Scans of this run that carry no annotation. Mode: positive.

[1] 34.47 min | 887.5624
ABUNDANT [25-100%]:
227.2003; 228.2036; 229.2065; 283.0185
LESS ABUNDANT [5-25%]:
184.0717; 284.0207; 285.0236; 341.3040; 514.2269; 594.5296; 605.5397; 655.7900; 714.4967; 775.1695

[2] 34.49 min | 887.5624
ABUNDANT [25-100%]:
627.5644
LESS ABUNDANT [5-25%]:
227.2001; 228.2030; 283.0402; 626.7684; 869.6053; 870.5834
LOW ABUNDANCE [0-5%]:
229.2141; 343.3547; 583.4716; 604.5945; 796.4423; 800.6895; 829.6874

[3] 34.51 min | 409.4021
ABUNDANT [25-100%]:
391.3961; 409.3975
LESS ABUNDANT [5-25%]:
95.1098; 97.1143; 109.1440; 111.1454; 123.1138; 151.1892; 165.2166; 207.1948; 349.3230; 353.3043; 373.3795; 392.4407

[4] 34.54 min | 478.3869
ABUNDANT [25-100%]:
300.3104; 460.4796; 461.3407
LESS ABUNDANT [5-25%]:
123.1185; 151.1977; 391.3385; 442.5303
LOW ABUNDANCE [0-5%]:
109.1380; 301.3604; 415.4372; 420.4767; 421.5176; 423.3264; 433.4432

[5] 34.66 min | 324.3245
ABUNDANT [25-100%]:
279.1541; 282.3464; 289.2644; 306.3128; 307.3209
LESS ABUNDANT [5-25%]:
97.0781; 149.1347; 153.1819; 163.1959; 226.2030; 268.3284; 278.2552
LOW ABUNDANCE [0-5%]:
137.1783; 269.3045

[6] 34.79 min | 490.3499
ABUNDANT [25-100%]:
473.3524
LESS ABUNDANT [5-25%]:
329.1105; 434.3490; 455.4052
LOW ABUNDANCE [0-5%]:
123.0903; 378.3343; 432.4281; 454.4363; 471.7664

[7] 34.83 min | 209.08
ABUNDANT [25-100%]:
149.0218; 167.1191; 191.0820
LESS ABUNDANT [5-25%]:
182.2149
LOW ABUNDANCE [0-5%]:
123.0808; 135.1721; 151.1686; 153.1182; 163.1888

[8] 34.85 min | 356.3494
ABUNDANT [25-100%]:
338.3868; 339.3552
LESS ABUNDANT [5-25%]:
296.3338; 300.3131; 310.3365; 328.2943
LOW ABUNDANCE [0-5%]:
282.2972; 311.3537; 312.3876

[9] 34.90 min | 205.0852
ABUNDANT [25-100%]:
149.0329
LESS ABUNDANT [5-25%]:
135.1386; 177.1209
LOW ABUNDANCE [0-5%]:
121.1155; 147.1594

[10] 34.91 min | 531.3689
ABUNDANT [25-100%]:
475.2854; 513.3544
LESS ABUNDANT [5-25%]:
419.3194; 457.3690; 473.3169; 474.4015; 486.3992; 489.2754
LOW ABUNDANCE [0-5%]:
309.2814; 325.2665; 471.4837; 485.5046; 495.4212; 514.4000

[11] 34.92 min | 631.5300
ABUNDANT [25-100%]:
631.5302
LESS ABUNDANT [5-25%]:
432.3391; 476.4030; 518.4011; 519.4037
LOW ABUNDANCE [0-5%]:
364.2777; 431.3367; 433.3419; 475.3977; 477.4059; 517.3970; 544.4660; 545.4673; 616.5066

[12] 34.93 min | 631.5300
ABUNDANT [25-100%]:
518.4954; 519.4213
LESS ABUNDANT [5-25%]:
431.3941; 432.4226; 433.4213; 476.4714; 488.5044; 517.5278; 544.5209; 545.5314
LOW ABUNDANCE [0-5%]:
462.4163; 475.5109; 477.4579; 489.4524

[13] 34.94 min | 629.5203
ABUNDANT [25-100%]:
517.3966; 629.5220
LESS ABUNDANT [5-25%]:
431.3361; 475.3991; 543.4608
LOW ABUNDANCE [0-5%]:
363.2739; 364.2816; 461.3341; 487.3990; 500.4062; 557.4766; 614.4977

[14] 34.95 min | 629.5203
ABUNDANT [25-100%]:
517.4113
LESS ABUNDANT [5-25%]:
431.3127; 487.4329; 543.4539
LOW ABUNDANCE [0-5%]:
364.3073; 461.3403; 475.4199; 599.5275

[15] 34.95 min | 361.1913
ABUNDANT [25-100%]:
305.1295; 361.1920
LESS ABUNDANT [5-25%]:
249.0670

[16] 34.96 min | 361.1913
ABUNDANT [25-100%]:
305.1571
LOW ABUNDANCE [0-5%]:
249.0639; 343.3986

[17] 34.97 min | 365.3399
ABUNDANT [25-100%]:
95.0851; 97.1008; 109.1009; 111.1166; 113.0594; 123.0802; 123.1166; 137.0961; 137.1323; 151.1479; 155.1065; 165.1636; 347.3304; 365.3397

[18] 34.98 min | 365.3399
ABUNDANT [25-100%]:
281.2825; 319.3635; 347.3719
LESS ABUNDANT [5-25%]:
137.1044; 169.1594; 183.1786; 197.1869; 211.1986; 225.2130; 239.2191; 253.2591; 267.2534; 291.3530; 295.2838

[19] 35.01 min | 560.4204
ABUNDANT [25-100%]:
473.3362; 504.3568; 515.3759; 541.4513; 542.5350; 543.4146
LESS ABUNDANT [5-25%]:
441.4643; 442.4637; 476.4194; 502.5211; 503.4350; 514.2331; 525.4758; 551.8975

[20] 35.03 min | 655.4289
ABUNDANT [25-100%]:
543.4631; 637.5530; 638.2979
LESS ABUNDANT [5-25%]:
310.7537; 429.3480; 529.4558; 535.4736; 581.5833; 597.5410; 599.4300; 647.0406
LOW ABUNDANCE [0-5%]:
528.5786; 592.5660; 609.5915

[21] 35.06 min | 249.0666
ABUNDANT [25-100%]:
231.2643
LESS ABUNDANT [5-25%]:
81.0779; 95.1336; 123.1430; 135.1748; 149.1471; 151.1667; 175.1964; 179.1876; 191.2091; 203.2260; 221.2588
LOW ABUNDANCE [0-5%]:
127.0650; 232.1711

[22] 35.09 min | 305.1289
ABUNDANT [25-100%]:
249.0744
LOW ABUNDANCE [0-5%]:
287.3164

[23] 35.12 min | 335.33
ABUNDANT [25-100%]:
109.1008; 123.1166; 335.3338
LESS ABUNDANT [5-25%]:
95.0851; 97.0643; 97.1007; 107.0851; 111.1164; 121.1009; 125.0958; 137.1323; 149.1323; 167.1427; 191.1795

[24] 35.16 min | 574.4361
ABUNDANT [25-100%]:
473.4677; 516.4109; 529.3860; 539.3069; 556.5566; 557.4775
LESS ABUNDANT [5-25%]:
255.2219; 309.1940; 461.3404; 462.3347; 517.5718; 518.4353; 528.6079; 555.7500

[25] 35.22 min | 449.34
ABUNDANT [25-100%]:
431.3768
LESS ABUNDANT [5-25%]:
109.1259; 123.1344; 151.1884; 165.1466; 389.4073; 391.4255; 393.2687; 403.4196; 413.3587; 419.3309; 432.3954
LOW ABUNDANCE [0-5%]:
137.0956; 371.3555

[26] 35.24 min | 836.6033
ABUNDANT [25-100%]:
227.1935; 651.5940
LESS ABUNDANT [5-25%]:
255.2475; 819.6106
LOW ABUNDANCE [0-5%]:
199.1410; 487.2839; 818.7014

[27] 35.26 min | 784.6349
ABUNDANT [25-100%]:
184.0730; 207.9976; 312.3251; 361.1917; 417.2544
LESS ABUNDANT [5-25%]:
120.9657; 305.1291
LOW ABUNDANCE [0-5%]:
109.1008; 124.9993; 291.0316; 309.2779; 541.2634; 571.3871; 577.5173

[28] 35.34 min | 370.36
ABUNDANT [25-100%]:
352.4049
LESS ABUNDANT [5-25%]:
334.4032; 335.3881; 353.3447
LOW ABUNDANCE [0-5%]:
97.1257; 123.1311; 167.2090; 296.3685; 314.3199

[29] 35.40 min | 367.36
ABUNDANT [25-100%]:
349.3267; 367.3575
LESS ABUNDANT [5-25%]:
97.1105; 109.1193; 111.0943; 123.1106; 125.1438; 137.1106; 149.1070; 291.3435; 309.3147; 311.3071; 321.3971; 331.3621

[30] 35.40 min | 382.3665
ABUNDANT [25-100%]:
282.3149; 323.3300; 354.3724
LESS ABUNDANT [5-25%]:
95.0849; 109.1008; 123.1162; 312.3248; 322.3458; 336.3608; 340.3560; 352.3556; 364.3334; 364.3458
LOW ABUNDANCE [0-5%]:
284.2937

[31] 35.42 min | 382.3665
ABUNDANT [25-100%]:
354.3439; 364.3270
LESS ABUNDANT [5-25%]:
282.3387; 284.3267; 323.3475; 324.4009; 337.3554; 340.3433; 352.4066; 365.3277
LOW ABUNDANCE [0-5%]:
98.1230; 312.3398; 327.2511; 336.4135

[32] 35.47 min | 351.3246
ABUNDANT [25-100%]:
95.0850; 97.1007; 109.1008; 111.1165; 113.0594; 123.1166; 137.1323; 151.1478; 165.1270; 165.1634; 179.1791; 183.1377; 333.3146; 351.3223

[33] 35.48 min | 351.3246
ABUNDANT [25-100%]:
333.3783
LESS ABUNDANT [5-25%]:
123.1355; 137.1544; 165.2055; 183.2291; 207.2094; 211.2489; 225.2016; 249.2544; 253.2478; 267.2558; 281.2426; 305.3548; 315.3432

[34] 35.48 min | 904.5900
ABUNDANT [25-100%]:
227.2001; 255.2315; 283.2626
LESS ABUNDANT [5-25%]:
133.0854; 177.1120; 184.0723; 199.1681; 286.9911; 311.2931
LOW ABUNDANCE [0-5%]:
97.8786; 111.0438; 271.2264; 350.4052; 571.6990

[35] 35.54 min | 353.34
ABUNDANT [25-100%]:
335.3456
LESS ABUNDANT [5-25%]:
95.0807; 97.1178; 137.1807; 139.1696; 143.1072; 149.1105; 165.2136; 191.2156; 193.2175; 233.2153; 295.3448; 297.2509; 317.3534

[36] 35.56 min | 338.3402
ABUNDANT [25-100%]:
303.3479; 321.3315
LESS ABUNDANT [5-25%]:
240.2572; 254.2919
LOW ABUNDANCE [0-5%]:
111.1479; 135.1640; 149.1712; 163.1871; 170.2113; 177.2097; 198.2226; 226.2424; 268.3080; 282.3064

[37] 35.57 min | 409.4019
ABUNDANT [25-100%]:
95.0850; 97.1007; 109.1007; 111.1164; 123.1165; 125.1320; 137.1322; 151.1478; 165.1631
LESS ABUNDANT [5-25%]:
121.1007; 149.1319; 163.1476; 191.1789; 353.2456

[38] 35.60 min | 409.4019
ABUNDANT [25-100%]:
391.3582
LESS ABUNDANT [5-25%]:
97.1247; 109.0914; 111.0940; 123.0793; 125.1135; 137.1104; 151.1290; 165.1512; 193.1915; 207.1595; 353.2913; 373.3906; 392.3096

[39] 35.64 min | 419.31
ABUNDANT [25-100%]:
127.1430; 275.1266; 293.1695; 362.2846; 363.2444; 401.3898
LESS ABUNDANT [5-25%]:
71.0630; 141.1732; 149.0402; 167.0298; 261.2126; 279.1267; 289.2248; 307.3186

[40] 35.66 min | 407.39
ABUNDANT [25-100%]:
389.3990
LESS ABUNDANT [5-25%]:
109.1221; 123.1369; 137.1411; 151.1674; 295.2774; 349.3808
LOW ABUNDANCE [0-5%]:
95.0924; 193.2462; 277.2948; 281.3146; 305.2661; 323.2728; 351.4034

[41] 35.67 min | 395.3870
ABUNDANT [25-100%]:
95.0850; 97.1007; 109.1008; 111.1165; 123.1165; 137.1323; 149.1320; 151.1477
LESS ABUNDANT [5-25%]:
121.1007; 127.1115; 135.1167; 163.1482; 165.1633; 191.1788

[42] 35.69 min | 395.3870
ABUNDANT [25-100%]:
377.3686
LESS ABUNDANT [5-25%]:
109.0436; 111.1128; 123.0456; 137.1082; 165.1374; 191.2160; 193.1687; 233.1931; 293.2655; 335.3647; 351.3456; 359.3683; 378.2618

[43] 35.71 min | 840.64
ABUNDANT [25-100%]:
227.1414
LESS ABUNDANT [5-25%]:
255.2024; 655.4832; 822.6037; 823.6226
LOW ABUNDANCE [0-5%]:
199.2345; 271.1967; 359.3094; 806.6750; 831.6354

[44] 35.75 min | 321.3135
ABUNDANT [25-100%]:
321.3142
LESS ABUNDANT [5-25%]:
95.0851; 97.1007; 109.1009; 111.1165; 123.1165; 303.3041
LOW ABUNDANCE [0-5%]:
111.0800; 121.1009; 125.1322; 135.1166; 137.1323; 149.1322; 163.1478

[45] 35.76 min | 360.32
ABUNDANT [25-100%]:
305.1294; 360.3232
LESS ABUNDANT [5-25%]:
249.0667

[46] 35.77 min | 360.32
ABUNDANT [25-100%]:
305.1145
LOW ABUNDANCE [0-5%]:
249.0645

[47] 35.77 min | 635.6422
ABUNDANT [25-100%]:
523.2598; 579.3218
LESS ABUNDANT [5-25%]:
467.1949
LOW ABUNDANCE [0-5%]:
154.8913; 159.1036; 190.8759; 212.1745; 326.7438; 376.9609; 382.4147; 462.0780; 463.2011

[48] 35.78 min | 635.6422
ABUNDANT [25-100%]:
338.3434; 579.3488
LESS ABUNDANT [5-25%]:
298.3125; 580.4425; 617.5818; 618.6629
LOW ABUNDANCE [0-5%]:
321.2548; 523.3032

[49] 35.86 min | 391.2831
ABUNDANT [25-100%]:
113.1204; 149.0025; 279.1303
LESS ABUNDANT [5-25%]:
71.0896; 167.0086; 260.9993; 373.3599
LOW ABUNDANCE [0-5%]:
123.1448

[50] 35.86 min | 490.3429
ABUNDANT [25-100%]:
377.1864; 378.1896; 434.2533
LESS ABUNDANT [5-25%]:
321.1245; 322.1263; 433.2491
LOW ABUNDANCE [0-5%]:
100.0604; 185.0262; 236.8642

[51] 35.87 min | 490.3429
ABUNDANT [25-100%]:
434.2367; 473.3152
LESS ABUNDANT [5-25%]:
378.2933; 433.2886; 472.3673
LOW ABUNDANCE [0-5%]:
435.1061; 454.4714; 455.3555

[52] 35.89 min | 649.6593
ABUNDANT [25-100%]:
312.2873; 338.3514
LESS ABUNDANT [5-25%]:
631.5445
LOW ABUNDANCE [0-5%]:
184.1222; 339.7845; 589.5325; 593.3658; 632.5179

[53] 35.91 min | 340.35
ABUNDANT [25-100%]:
305.3391; 323.3652
LESS ABUNDANT [5-25%]:
322.3982
LOW ABUNDANCE [0-5%]:
199.2242; 213.2361; 227.2369; 241.2826; 242.2475; 269.2298; 284.3239; 303.3227; 304.3673

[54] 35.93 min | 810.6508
ABUNDANT [25-100%]:
184.0729; 207.9977
LESS ABUNDANT [5-25%]:
120.9659; 227.2000; 339.2874; 361.1898; 603.5335; 625.5176
LOW ABUNDANCE [0-5%]:
109.1001; 110.0205; 265.2497; 417.2481; 483.7050; 637.3850

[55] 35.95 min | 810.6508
ABUNDANT [25-100%]:
473.3268
LESS ABUNDANT [5-25%]:
338.3891; 417.2565; 625.5831
LOW ABUNDANCE [0-5%]:
792.6537; 793.6593

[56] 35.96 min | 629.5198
ABUNDANT [25-100%]:
517.3962; 629.5216
LESS ABUNDANT [5-25%]:
431.3358; 475.3987; 543.4604
LOW ABUNDANCE [0-5%]:
363.2733; 388.2801; 461.3339; 487.3981; 500.4070; 557.4767; 614.4980

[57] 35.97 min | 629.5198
ABUNDANT [25-100%]:
517.4473
LESS ABUNDANT [5-25%]:
431.3778; 461.4149; 487.4687; 543.5489
LOW ABUNDANCE [0-5%]:
364.3561; 475.4763; 518.2030

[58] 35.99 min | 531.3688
ABUNDANT [25-100%]:
475.3723; 513.3918
LESS ABUNDANT [5-25%]:
325.1996; 457.3357; 471.4626; 473.5073; 474.3726; 485.4883; 486.5168; 489.4173; 514.3704
LOW ABUNDANCE [0-5%]:
223.1637; 443.3837; 496.3937

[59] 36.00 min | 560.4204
ABUNDANT [25-100%]:
473.3215; 542.4490; 543.3969
LESS ABUNDANT [5-25%]:
448.4102; 476.3612; 502.4943; 503.3906; 504.4433; 515.3953; 525.4317; 528.5161; 530.3724; 541.6388; 552.4690

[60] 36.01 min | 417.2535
ABUNDANT [25-100%]:
361.1919
LESS ABUNDANT [5-25%]:
305.1294; 417.2546
LOW ABUNDANCE [0-5%]:
249.0670

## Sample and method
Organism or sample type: Homo sapiens
Acquired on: LTQ Orbitrap Velos
Sample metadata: time: 0 h; treatment: icMERS-CoV infection; method: lipidomics, positive mode, HSS T3 column, LTQ Orbitrap Velos; material: primary human microvascular endothelial cells; extract: MPLEx chloroform phase (lipids)
Dataset: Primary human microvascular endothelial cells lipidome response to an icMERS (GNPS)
